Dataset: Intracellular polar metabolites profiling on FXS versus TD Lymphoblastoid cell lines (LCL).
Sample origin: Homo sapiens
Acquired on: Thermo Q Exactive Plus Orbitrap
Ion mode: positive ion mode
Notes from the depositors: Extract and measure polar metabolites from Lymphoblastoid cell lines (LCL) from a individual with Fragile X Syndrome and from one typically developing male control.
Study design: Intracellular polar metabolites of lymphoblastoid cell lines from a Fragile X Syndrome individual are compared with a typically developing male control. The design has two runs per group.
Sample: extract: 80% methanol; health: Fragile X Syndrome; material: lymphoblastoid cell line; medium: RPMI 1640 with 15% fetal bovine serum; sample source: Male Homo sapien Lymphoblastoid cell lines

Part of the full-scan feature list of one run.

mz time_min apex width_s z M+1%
399.250 1.96 2.0e6 10 1 22
782.568 1.96 2.0e6 14 1 47
834.600 1.96 1.0e6 16 1 55
806.569 1.96 1.0e6 13 1 51
377.263 1.96 7.1e5 11 - -
732.553 1.98 5.0e6 16 1 47
393.285 1.98 4.3e6 10 1 21
295.190 1.98 3.2e6 10 1 17
758.569 1.98 2.6e6 16 1 49
810.599 1.98 2.5e6 19 1 49
312.217 1.98 2.5e6 9 1 21
330.264 1.98 1.8e6 10 1 19
784.584 1.98 1.5e6 19 1 58
376.259 1.98 1.4e6 10 - -
313.237 1.98 1.3e6 10 1 24
295.227 1.98 1.3e6 10 1 17
730.538 1.98 9.9e5 14 1 45
340.248 1.98 9.2e5 9 1 20
318.191 1.98 7.2e5 10 - -
836.614 1.98 7.2e5 17 1 53
358.295 1.98 6.6e5 9 1 21
794.604 1.98 5.5e5 16 1 50
277.180 1.98 5.2e5 10 - -
756.553 1.98 4.5e5 14 1 57
415.211 2.01 1.1e7 10 1 25
328.212 2.01 5.9e6 9 1 19
460.269 2.01 3.8e6 11 1 28
706.538 2.01 2.4e6 17 1 42
356.243 2.01 1.8e6 10 1 21
119.086 2.01 1.0e6 11 - -
293.174 2.01 8.6e5 10 1 18
283.190 2.01 7.8e5 10 - -
113.060 2.01 5.9e5 13 - -
281.138 2.01 4.9e5 11 - -
344.243 2.01 4.5e5 11 - -
387.180 2.03 2.3e7 10 1 22
404.206 2.03 1.7e7 10 1 25
432.238 2.03 1.4e7 10 1 26
760.584 2.03 9.1e6 23 1 47
413.253 2.03 5.8e6 11 1 26
311.185 2.03 5.1e6 9 1 18
786.600 2.03 4.0e6 23 1 52
267.122 2.03 1.7e6 10 1 16
297.242 2.03 1.1e6 10 1 19
458.311 2.03 9.5e5 13 1 23
267.195 2.03 7.1e5 10 - -
430.279 2.03 6.8e5 11 1 20
279.232 2.03 6.0e5 13 1 26
421.317 2.03 5.3e5 10 - -
302.232 2.03 5.3e5 11 - -
309.169 2.03 4.9e5 10 - -
429.248 2.05 3.2e6 10 1 25
105.070 2.05 2.1e6 10 1 13
446.274 2.05 1.0e6 11 1 20
121.065 2.05 9.8e5 10 - -
812.614 2.05 8.3e5 26 1 48
474.306 2.05 7.6e5 10 1 27
315.253 2.05 6.3e5 11 1 18
269.211 2.05 5.7e5 9 - -
718.574 2.05 5.4e5 20 1 53
243.183 2.05 5.1e5 10 - -
720.553 2.05 4.9e5 23 - -
195.138 2.05 4.6e5 10 - -
344.206 2.05 4.5e5 11 - -
411.237 2.05 4.4e5 11 - -
734.568 2.08 4.2e6 23 1 42
788.614 2.08 2.1e6 29 1 50
746.568 2.08 1.2e6 23 1 43
219.138 2.08 6.8e5 11 - -
311.221 2.08 5.6e5 11 - -
87.045 2.08 5.5e5 17 - -
283.117 2.08 5.5e5 10 - -
118.065 2.08 5.3e5 11 - -
299.258 2.08 4.5e5 16 - -
703.574 2.10 4.2e6 17 1 43
328.233 2.10 1.7e6 9 1 15
228.196 2.10 1.4e6 22 1 19
269.138 2.10 8.7e5 9 - -
254.160 2.10 7.9e5 9 - -
255.159 2.10 6.2e5 9 - -
774.599 2.10 6.0e5 23 - -
403.175 2.10 4.5e5 11 1 37
420.201 2.10 4.5e5 11 - -
720.588 2.10 4.4e5 27 1 48
240.180 2.13 3.3e8 7 1 11
284.206 2.13 1.3e8 9 1 14
103.076 2.13 1.3e7 9 1 4
267.180 2.13 9.5e6 9 1 11
147.102 2.13 5.5e6 9 1 6
331.204 2.13 1.8e6 10 1 25
312.238 2.13 1.4e6 7 - -
191.128 2.13 6.9e5 7 - -
272.185 2.13 6.8e5 9 - -
177.112 2.13 6.2e5 9 - -
100.076 2.13 5.9e5 13 - -
746.605 2.13 5.2e5 27 1 43
301.097 2.13 5.0e5 9 - -
144.102 2.13 4.8e5 11 - -
341.316 2.13 4.3e5 20 - -
223.154 2.15 5.2e7 9 1 10
268.212 2.15 9.5e6 7 1 11
241.178 2.15 1.0e6 9 - -
241.164 2.15 6.6e5 9 - -
188.128 2.15 6.2e5 9 - -
289.162 2.17 9.2e6 13 1 10
245.136 2.17 4.8e6 35 1 11
305.136 2.17 2.2e6 13 1 11
261.110 2.17 1.4e6 13 - -
229.191 2.17 7.0e5 9 - -
273.169 2.17 6.3e5 9 - -
240.197 2.17 5.7e5 9 - -
251.185 2.20 1.2e6 9 1 16
123.081 2.20 5.8e5 20 - -
161.096 2.22 1.8e6 9 1 14
179.107 2.22 7.8e5 9 - -
177.127 2.25 1.4e6 9 1 14
253.164 2.25 8.5e5 9 - -
215.128 2.25 6.4e5 7 - -
237.169 2.25 4.8e5 10 - -
520.332 2.25 4.3e5 9 1 24
309.126 2.27 4.4e6 9 1 16
197.117 2.27 1.8e6 7 1 10
270.191 2.27 1.4e6 9 - -
226.180 2.29 4.1e6 7 1 14
244.190 2.29 4.1e6 7 1 16
248.222 2.29 7.5e5 9 - -
476.306 2.29 6.6e5 9 1 28
289.248 2.29 4.8e5 7 - -
209.138 2.32 2.5e7 7 1 10
226.165 2.32 8.1e6 7 1 11
432.280 2.32 1.1e6 9 1 20
254.196 2.32 4.4e5 9 - -
388.253 2.34 1.4e6 7 1 17
193.143 2.34 5.2e5 7 - -
165.112 2.37 1.9e7 7 1 8
182.139 2.37 6.1e6 7 1 7
133.086 2.37 9.8e5 9 - -
130.086 2.37 6.7e5 10 - -
89.060 2.37 5.7e5 10 - -
146.980 2.39 2.3e6 9 - -
344.227 2.39 1.7e6 9 1 14
212.164 2.39 9.2e5 7 - -
230.175 2.39 8.0e5 7 - -
219.113 2.39 6.7e5 9 - -
370.225 2.39 6.4e5 7 1 22
300.201 2.41 2.8e6 6 1 9
283.175 2.41 1.0e6 7 - -
299.149 2.44 4.0e7 6 1 16
135.080 2.44 1.6e7 6 1 10
165.076 2.44 1.3e7 6 1 6
321.130 2.44 1.1e7 7 1 16
344.206 2.44 9.9e6 14 1 18
316.175 2.44 6.7e6 6 1 15
239.149 2.44 3.4e6 7 1 11
107.086 2.44 3.2e6 6 1 8
129.055 2.44 2.6e6 6 - -
337.104 2.44 2.2e6 7 1 15
192.159 2.44 2.2e6 7 1 9
119.086 2.44 1.9e6 6 1 9
147.065 2.44 1.8e6 6 - -
622.302 2.44 1.7e6 6 1 40
619.272 2.44 1.7e6 6 1 41
256.175 2.44 1.4e6 6 - -
118.086 2.44 1.2e6 23 - -
91.055 2.44 1.2e6 6 - -
176.107 2.44 1.0e6 6 - -
528.180 2.44 9.0e5 6 - -
111.044 2.44 8.7e5 6 - -
627.258 2.44 8.4e5 6 - -
281.138 2.44 7.0e5 6 - -
83.050 2.44 6.6e5 6 - -
239.139 2.44 5.3e5 13 1 14
105.070 2.44 5.2e5 9 - -
85.029 2.44 5.1e5 6 - -
325.121 2.44 4.6e5 6 - -
558.248 2.44 4.5e5 6 - -
198.149 2.44 4.3e5 7 - -
232.227 2.46 6.2e5 16 - -
402.212 2.46 4.4e5 9 - -
104.107 2.51 2.5e7 23 - -
195.123 2.51 2.4e6 14 1 8
171.113 2.51 1.8e6 72 - -
114.092 2.53 2.5e6 6 1 7
330.191 2.53 4.6e5 17 1 15
181.026 2.65 1.1e6 12 1 7
198.052 2.65 5.8e5 10 - -
146.980 2.68 1.5e6 13 - -
194.081 2.70 4.7e5 30 1 12
124.039 2.75 1.2e6 7 1 8
231.206 2.75 4.6e5 30 - -
102.092 2.82 2.0e6 10 - -
151.096 2.85 9.1e5 19 1 5
86.097 2.87 1.7e7 10 - -
362.326 2.87 5.7e6 28 1 21
74.097 2.87 3.6e6 40 - -
332.331 2.87 2.9e6 33 1 23
360.362 2.87 5.9e5 36 - -
86.097 2.92 1.2e7 10 - -
124.039 2.94 1.2e6 16 - -
90.092 3.02 1.7e6 19 1 5
104.107 3.04 3.4e7 22 - -
102.092 3.06 4.8e6 22 - -
74.097 3.06 4.4e6 20 - -
72.081 3.06 5.9e5 39 - -
305.303 3.06 5.0e5 26 1 10
86.097 3.11 1.8e7 12 - -
83.061 3.14 7.8e5 98 - -
144.982 3.16 8.1e6 29 - -
123.055 3.18 1.5e7 13 1 7
118.086 3.18 3.2e6 42 - -
104.107 3.21 5.5e7 19 1 6
118.123 3.21 2.9e6 45 1 6
304.300 3.21 2.6e6 26 - -
178.123 3.21 2.4e6 46 - -
362.290 3.21 2.1e6 23 1 20
120.102 3.21 1.8e6 43 - -
87.100 3.21 1.3e6 45 - -
202.180 3.21 1.0e6 51 1 13
111.092 3.21 9.0e5 39 - -
150.128 3.21 8.5e5 51 1 16
231.120 3.21 8.4e5 41 - -
100.112 3.21 7.2e5 41 - -
97.076 3.21 5.5e5 95 - -
71.074 3.21 4.4e5 22 - -
221.186 3.21 4.4e5 20 - -
102.092 3.30 2.4e6 14 - -
90.092 3.30 1.2e6 12 - -
88.076 3.33 1.8e6 7 - -
83.061 3.35 8.0e5 29 - -
124.039 3.38 1.3e6 30 - -
88.076 3.40 1.8e6 9 - -
130.086 3.40 6.0e5 20 - -
148.097 3.45 4.7e5 28 - -
124.039 3.50 1.2e6 6 - -
246.170 3.50 1.2e6 26 1 14
102.092 3.52 3.0e6 9 - -
215.154 3.52 5.2e5 58 - -
86.097 3.62 1.2e7 13 - -
306.264 3.62 7.2e6 22 1 18
121.040 3.64 4.2e5 16 - -
170.081 3.69 4.9e6 15 1 10
152.071 3.69 4.6e5 15 - -
124.039 3.76 1.3e6 22 - -
271.074 3.76 1.2e6 19 1 12
90.092 3.79 1.2e6 26 - -
74.097 3.81 3.5e6 46 - -
83.061 3.88 7.7e5 23 - -
104.107 3.93 3.5e7 29 - -
86.097 3.93 1.5e7 23 - -
144.982 3.93 8.0e6 20 1 5
118.086 3.93 3.4e6 35 1 6
123.055 3.93 1.2e6 39 - -
124.039 3.93 1.2e6 7 - -
100.112 3.93 7.2e5 25 - -
232.154 3.96 3.4e6 23 - -
234.077 3.98 6.6e5 94 - -
150.112 4.03 1.0e7 20 1 7
146.980 4.03 4.1e6 6 - -
132.102 4.03 4.3e5 26 - -
88.076 4.08 1.7e6 26 - -
268.104 4.10 1.8e6 14 1 9
269.169 4.17 4.4e5 29 - -
105.111 4.20 1.7e6 7 - -
118.123 4.20 1.5e6 7 - -
244.098 4.22 4.5e6 29 1 9
102.092 4.22 3.8e6 59 - -
118.086 4.22 3.7e6 13 - -
140.038 4.22 3.0e6 11 1 3
260.071 4.22 2.6e6 23 - -
120.102 4.22 2.0e6 11 1 6
268.177 4.22 1.1e6 30 - -
168.069 4.22 8.0e5 9 - -
150.128 4.22 6.5e5 13 - -
285.210 4.22 4.9e5 10 - -
222.116 4.24 2.2e8 20 1 10
443.224 4.24 3.1e7 17 1 20
664.333 4.24 4.5e6 17 1 30
902.467 4.24 2.3e6 16 1 44
686.314 4.24 1.6e6 27 1 39
907.423 4.27 3.6e6 21 1 49
118.087 4.27 1.0e6 10 - -
433.203 4.27 6.6e5 26 - -
709.390 4.27 5.9e5 23 1 32
222.104 4.29 1.5e6 20 - -
83.061 4.32 7.1e5 36 - -
465.206 4.34 1.2e6 29 - -
267.173 4.39 9.3e6 29 - -
140.038 4.39 1.8e6 10 - -
124.039 4.39 1.4e6 37 - -
111.092 4.43 1.2e6 20 - -
73.077 4.43 8.2e5 6 - -
136.062 4.43 7.1e5 17 - -
101.108 4.43 6.7e5 50 - -
72.081 4.43 4.7e5 37 - -
156.042 4.43 4.5e5 24 - -
220.118 4.46 1.7e7 19 1 10
118.086 4.46 2.8e6 20 - -
202.107 4.46 4.2e5 16 - -
86.097 4.48 8.8e6 9 - -
74.097 4.48 3.8e6 33 - -
100.112 4.48 6.7e5 26 - -
353.116 4.53 5.3e5 23 - -
335.174 4.55 1.4e6 12 1 15
124.039 4.55 1.3e6 33 - -
198.087 4.55 7.6e5 17 1 9
242.100 4.55 5.1e5 14 1 14
118.123 4.58 8.8e5 9 - -
115.070 4.60 1.3e6 14 - -
114.066 4.63 2.8e7 14 1 0
227.125 4.63 9.0e5 10 1 10
218.139 4.65 6.2e6 17 1 12
136.048 4.65 6.1e5 10 - -
345.087 4.75 4.4e7 20 1 22
102.092 4.75 2.8e6 35 - -
120.102 4.75 1.5e6 7 - -
118.123 4.75 1.1e6 42 - -
448.035 4.75 8.2e5 22 - -
450.033 4.75 4.2e5 19 1 26
86.061 4.77 4.9e5 12 - -
104.107 4.82 2.7e7 22 1 6
166.086 4.82 4.6e6 14 1 10
120.081 4.82 2.0e6 14 1 8
88.113 4.82 4.6e5 52 - -
88.076 4.84 3.2e6 7 - -
171.113 4.84 1.5e6 94 - -
90.092 4.84 1.3e6 45 - -
250.051 4.84 5.7e5 38 1 8
189.073 4.94 4.6e5 16 1 6
88.076 4.99 1.7e7 10 1 4
83.061 4.99 7.4e5 12 - -
86.097 5.04 8.3e6 12 - -
74.097 5.04 3.1e6 16 - -
118.086 5.04 2.0e6 40 - -
90.092 5.04 1.2e6 16 - -
137.046 5.04 1.0e6 12 - -
124.039 5.06 1.2e6 6 - -
112.051 5.06 9.6e5 14 - -
74.097 5.11 3.4e6 16 - -
128.954 5.11 4.4e5 29 - -
100.112 5.13 7.2e5 45 - -
123.055 5.16 1.1e6 48 - -
178.061 5.16 7.4e5 16 - -
171.113 5.23 1.7e6 27 - -
86.097 5.28 8.8e6 14 - -
120.102 5.28 1.4e6 12 - -
131.118 5.28 6.6e5 65 - -
102.092 5.30 1.6e6 29 - -
76.076 5.33 2.3e6 6 - -
100.112 5.35 7.0e5 9 - -
88.076 5.42 3.3e6 17 - -
222.116 5.42 2.1e6 6 1 9
171.113 5.42 2.1e6 9 - -
156.991 5.42 7.2e5 6 - -
137.046 5.42 5.7e5 7 - -
106.087 5.45 5.3e6 6 - -
76.076 5.49 5.5e6 10 1 3
219.097 5.49 2.0e6 14 1 9
162.076 5.49 1.5e6 13 1 8
105.111 5.49 5.3e5 4 - -
204.123 5.52 2.4e7 14 1 9
76.076 5.54 3.3e6 6 - -
90.092 5.54 1.2e6 36 - -
104.071 5.54 9.9e5 51 - -
291.070 5.54 8.4e5 16 1 11
83.061 5.54 6.8e5 24 1 9
241.079 5.54 6.0e5 11 1 12
130.086 5.54 4.3e5 17 - -
106.087 5.57 1.4e7 13 1 5
74.097 5.57 3.4e6 17 - -
239.106 5.57 8.1e5 13 1 8
131.118 5.57 7.1e5 19 1 8
132.102 5.59 1.7e7 14 1 7
150.058 5.59 9.2e5 6 - -
137.046 5.59 9.1e5 13 - -
130.050 5.59 8.6e5 21 - -
174.014 5.59 4.4e5 16 - -
86.097 5.61 1.4e7 16 1 6
127.073 5.61 4.5e5 14 - -
124.039 5.64 1.4e6 19 - -
118.081 5.64 1.1e6 10 - -
234.077 5.66 2.0e6 40 - -
133.133 5.66 4.4e5 11 - -
118.086 5.68 1.7e8 13 1 0
119.090 5.68 9.3e6 13 1 2
104.107 5.71 2.5e7 17 1 5
221.186 5.71 1.1e6 11 1 11
156.042 5.71 5.9e5 13 - -
203.175 5.71 4.5e5 13 1 8
150.058 5.76 4.5e6 11 1 6
133.032 5.76 1.1e6 14 1 7
188.071 5.76 5.1e5 16 1 12
205.097 5.78 7.3e5 16 1 16
74.097 5.83 2.8e6 19 - -
124.039 5.83 1.3e6 19 - -
166.107 5.83 1.1e6 13 1 7
189.087 5.83 8.9e5 13 - -
111.092 5.85 4.5e5 113 - -
131.118 5.88 5.7e5 17 - -
104.107 5.92 1.6e7 13 - -
86.097 5.92 7.2e6 13 - -
